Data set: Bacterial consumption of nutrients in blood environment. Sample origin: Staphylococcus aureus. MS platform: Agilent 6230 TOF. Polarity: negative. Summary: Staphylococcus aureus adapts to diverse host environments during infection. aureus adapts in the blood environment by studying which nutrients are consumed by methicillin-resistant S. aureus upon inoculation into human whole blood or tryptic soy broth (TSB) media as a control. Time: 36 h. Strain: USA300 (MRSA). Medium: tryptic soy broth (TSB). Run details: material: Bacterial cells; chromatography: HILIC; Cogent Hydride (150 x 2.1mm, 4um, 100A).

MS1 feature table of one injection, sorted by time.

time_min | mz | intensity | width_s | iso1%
3.01 | 570.157 | 7.1e3 | 31 | -
3.01 | 501.119 | 6.2e3 | 10 | -
3.03 | 298.043 | 2.6e4 | 11 | 23
3.03 | 113.934 | 1.1e4 | 54 | -
3.03 | 237.080 | 8.8e3 | 6 | -
3.03 | 496.239 | 7.9e3 | 16 | -
3.03 | 809.176 | 7.7e3 | 15 | -
3.03 | 314.054 | 6.9e3 | 35 | -
3.03 | 683.213 | 6.6e3 | 20 | -
3.03 | 486.155 | 6.5e3 | 6 | -
3.05 | 236.044 | 2.2e4 | 13 | -
3.05 | 564.206 | 1.8e4 | 13 | -
3.05 | 140.931 | 1.6e4 | 93 | -
3.05 | 455.105 | 1.6e4 | 24 | -
3.05 | 526.132 | 1.0e4 | 11 | -
3.05 | 545.120 | 1.0e4 | 10 | -
3.05 | 388.073 | 9.5e3 | 8 | -
3.05 | 456.135 | 8.8e3 | 21 | -
3.05 | 200.065 | 8.5e3 | 9 | -
3.05 | 512.232 | 7.1e3 | 7 | -
3.05 | 737.239 | 7.0e3 | 18 | -
3.05 | 449.069 | 6.2e3 | 12 | -
3.05 | 914.305 | 6.1e3 | 9 | -
3.05 | 297.078 | 6.0e3 | 7 | -
3.06 | 539.993 | 2.5e4 | 16 | -
3.06 | 423.146 | 1.2e4 | 26 | -
3.06 | 244.064 | 6.9e3 | 9 | -
3.06 | 662.185 | 6.2e3 | 14 | -
3.06 | 539.125 | 6.0e3 | 12 | -
3.06 | 596.181 | 5.9e3 | 20 | -
3.06 | 877.894 | 5.9e3 | 11 | -
3.06 | 366.027 | 5.8e3 | 11 | -
3.08 | 659.952 | 2.1e4 | 18 | -
3.08 | 580.199 | 1.4e4 | 19 | 42
3.08 | 456.149 | 8.6e3 | 9 | -
3.08 | 199.002 | 7.3e3 | 15 | -
3.10 | 443.028 | 2.1e4 | 14 | -
3.10 | 561.975 | 2.0e4 | 21 | 22
3.10 | 540.152 | 1.5e4 | 28 | -
3.10 | 466.228 | 1.4e4 | 12 | -
3.10 | 518.198 | 1.1e4 | 28 | -
3.10 | 703.916 | 9.0e3 | 25 | -
3.10 | 373.056 | 8.5e3 | 9 | -
3.10 | 501.125 | 8.1e3 | 15 | -
3.10 | 644.286 | 7.6e3 | 12 | -
3.10 | 689.088 | 7.5e3 | 15 | -
3.10 | 565.209 | 6.2e3 | 24 | -
3.10 | 445.096 | 6.1e3 | 6 | -
3.11 | 358.159 | 6.5e3 | 8 | -
3.11 | 448.079 | 6.3e3 | 14 | -
3.13 | 482.221 | 2.5e4 | 15 | 35
3.13 | 350.039 | 1.0e4 | 12 | -
3.13 | 779.912 | 1.0e4 | 22 | -
3.15 | 479.116 | 4.2e4 | 34 | -
3.15 | 234.988 | 3.2e4 | 106 | -
3.15 | 426.116 | 1.6e4 | 19 | -
3.15 | 124.954 | 1.4e4 | 103 | -
3.15 | 681.935 | 1.3e4 | 21 | -
3.15 | 154.966 | 1.3e4 | 87 | -
3.15 | 457.095 | 1.3e4 | 20 | -
3.15 | 509.087 | 9.5e3 | 21 | -
3.15 | 434.142 | 8.8e3 | 11 | -
3.15 | 543.216 | 8.3e3 | 9 | -
3.15 | 284.915 | 8.2e3 | 28 | -
3.15 | 550.143 | 8.0e3 | 9 | -
3.15 | 701.204 | 8.0e3 | 16 | -
3.15 | 504.151 | 7.3e3 | 14 | -
3.15 | 412.029 | 6.5e3 | 19 | -
3.15 | 469.107 | 6.2e3 | 4 | -
3.15 | 269.126 | 6.2e3 | 10 | -
3.15 | 467.232 | 5.9e3 | 9 | -
3.16 | 81.978 | 4.1e4 | 62 | -
3.16 | 441.091 | 3.3e4 | 9 | -
3.16 | 455.094 | 1.6e4 | 13 | -
3.16 | 456.845 | 1.4e4 | 50 | -
3.16 | 567.186 | 1.3e4 | 17 | -
3.16 | 583.957 | 1.2e4 | 21 | -
3.16 | 181.022 | 8.2e3 | 77 | -
3.16 | 464.120 | 7.4e3 | 5 | -
3.16 | 502.166 | 7.3e3 | 9 | -
3.16 | 499.143 | 6.9e3 | 6 | -
3.16 | 196.032 | 6.5e3 | 8 | -
3.18 | 411.100 | 4.5e4 | 24 | -
3.18 | 464.000 | 1.4e4 | 23 | -
3.18 | 471.111 | 1.2e4 | 28 | -
3.18 | 828.231 | 1.1e4 | 30 | 46
3.18 | 111.844 | 7.1e3 | 9 | -
3.18 | 348.036 | 6.0e3 | 14 | -
3.18 | 248.037 | 6.0e3 | 7 | -
3.20 | 336.886 | 1.7e4 | 59 | -
3.20 | 252.906 | 1.1e4 | 57 | -
3.20 | 211.029 | 1.0e4 | 38 | -
3.20 | 906.458 | 9.6e3 | 21 | 58
3.20 | 801.894 | 9.1e3 | 21 | -
3.20 | 362.028 | 8.1e3 | 39 | -
3.20 | 514.803 | 7.7e3 | 42 | -
3.20 | 549.099 | 6.8e3 | 12 | -
3.20 | 410.127 | 5.8e3 | 13 | -
3.21 | 137.967 | 2.3e4 | 114 | -
3.21 | 587.251 | 2.3e4 | 62 | -
3.21 | 480.135 | 1.1e4 | 12 | -
3.21 | 451.128 | 1.1e4 | 14 | -
3.21 | 402.001 | 9.9e3 | 33 | -
3.21 | 467.103 | 9.8e3 | 12 | -
3.21 | 969.297 | 8.0e3 | 14 | -
3.21 | 333.094 | 7.7e3 | 10 | -
3.21 | 156.924 | 7.7e3 | 65 | -
3.21 | 521.955 | 7.4e3 | 34 | -
3.21 | 909.467 | 6.9e3 | 25 | -
3.21 | 541.173 | 6.7e3 | 10 | -
3.21 | 514.118 | 6.6e3 | 5 | -
3.21 | 649.466 | 6.3e3 | 23 | -
3.21 | 291.074 | 6.3e3 | 10 | -
3.21 | 210.035 | 6.1e3 | 28 | -
3.23 | 153.867 | 1.1e4 | 46 | -
3.23 | 204.971 | 7.2e3 | 83 | -
3.23 | 269.129 | 6.5e3 | 18 | -
3.25 | 849.339 | 2.5e4 | 15 | 43
3.25 | 136.971 | 1.8e4 | 116 | -
3.25 | 427.081 | 1.7e4 | 19 | -
3.25 | 329.145 | 1.4e4 | 5 | -
3.25 | 373.056 | 9.2e3 | 11 | -
3.25 | 499.175 | 8.8e3 | 4 | -
3.25 | 481.129 | 8.5e3 | 14 | -
3.25 | 180.979 | 7.0e3 | 38 | -
3.25 | 333.099 | 7.0e3 | 9 | -
3.25 | 301.061 | 6.6e3 | 8 | -
3.25 | 696.763 | 6.4e3 | 37 | -
3.25 | 464.128 | 6.4e3 | 4 | -
3.26 | 439.091 | 2.4e4 | 29 | -
3.26 | 229.043 | 1.7e4 | 8 | -
3.26 | 448.161 | 1.2e4 | 22 | -
3.26 | 512.109 | 1.1e4 | 24 | -
3.28 | 751.362 | 4.0e4 | 17 | 41
3.28 | 983.994 | 2.0e4 | 90 | -
3.28 | 478.169 | 1.7e4 | 32 | -
3.28 | 313.107 | 1.3e4 | 8 | -
3.28 | 247.053 | 1.1e4 | 9 | -
3.28 | 216.039 | 1.1e4 | 20 | -
3.28 | 472.163 | 9.3e3 | 5 | -
3.28 | 111.006 | 6.1e3 | 24 | -
3.30 | 217.030 | 4.3e4 | 12 | -
3.30 | 355.070 | 2.4e4 | 9 | -
3.30 | 164.956 | 1.6e4 | 97 | -
3.30 | 603.241 | 1.1e4 | 20 | -
3.30 | 232.940 | 9.6e3 | 49 | -
3.30 | 653.313 | 8.5e3 | 32 | -
3.30 | 504.163 | 7.3e3 | 8 | -
3.30 | 155.864 | 7.3e3 | 48 | -
3.30 | 871.321 | 7.1e3 | 17 | -
3.30 | 440.122 | 7.0e3 | 6 | -
3.30 | 484.134 | 6.2e3 | 6 | -
3.30 | 623.211 | 5.9e3 | 8 | -
3.31 | 584.164 | 2.1e4 | 18 | -
3.31 | 543.237 | 1.4e4 | 72 | -
3.31 | 1060.568 | 1.3e4 | 26 | 63
3.31 | 394.066 | 1.2e4 | 7 | -
3.31 | 576.804 | 1.0e4 | 46 | -
3.31 | 396.112 | 8.3e3 | 8 | -
3.31 | 387.106 | 8.1e3 | 4 | -
3.31 | 639.301 | 7.2e3 | 24 | -
3.31 | 1022.510 | 6.1e3 | 9 | -
3.31 | 400.909 | 6.1e3 | 85 | -
3.31 | 111.944 | 5.9e3 | 8 | -
3.33 | 390.127 | 2.4e4 | 23 | -
3.33 | 242.050 | 2.0e4 | 16 | -
3.33 | 225.058 | 1.6e4 | 13 | -
3.33 | 458.166 | 1.4e4 | 14 | -
3.33 | 488.187 | 1.1e4 | 5 | -
3.33 | 317.103 | 1.0e4 | 7 | -
3.33 | 559.135 | 1.0e4 | 16 | -
3.33 | 354.126 | 8.8e3 | 13 | -
3.33 | 301.138 | 8.1e3 | 19 | -
3.33 | 372.148 | 7.1e3 | 9 | -
3.33 | 337.074 | 6.8e3 | 6 | -
3.33 | 651.289 | 6.1e3 | 8 | -
3.35 | 320.085 | 4.5e4 | 11 | -
3.35 | 420.159 | 2.1e4 | 10 | -
3.35 | 303.088 | 1.9e4 | 6 | -
3.35 | 505.183 | 1.7e4 | 25 | 34
3.35 | 273.102 | 1.6e4 | 8 | -
3.35 | 366.110 | 1.5e4 | 16 | -
3.35 | 360.120 | 1.1e4 | 24 | -
3.35 | 370.023 | 8.5e3 | 5 | -
3.35 | 243.057 | 8.4e3 | 13 | -
3.35 | 570.165 | 7.8e3 | 22 | -
3.35 | 418.140 | 6.6e3 | 13 | -
3.35 | 138.014 | 6.4e3 | 41 | -
3.36 | 273.056 | 2.4e4 | 25 | -
3.36 | 327.123 | 2.1e4 | 24 | -
3.36 | 373.126 | 1.8e4 | 5 | -
3.36 | 193.026 | 1.2e4 | 50 | -
3.36 | 513.217 | 1.1e4 | 6 | -
3.36 | 274.885 | 8.8e3 | 61 | -
3.36 | 387.115 | 8.1e3 | 7 | -
3.36 | 274.096 | 6.6e3 | 8 | -
3.36 | 299.088 | 6.6e3 | 8 | -
3.38 | 441.106 | 2.4e4 | 17 | -
3.38 | 326.075 | 2.1e4 | 15 | -
3.38 | 455.102 | 1.6e4 | 8 | -
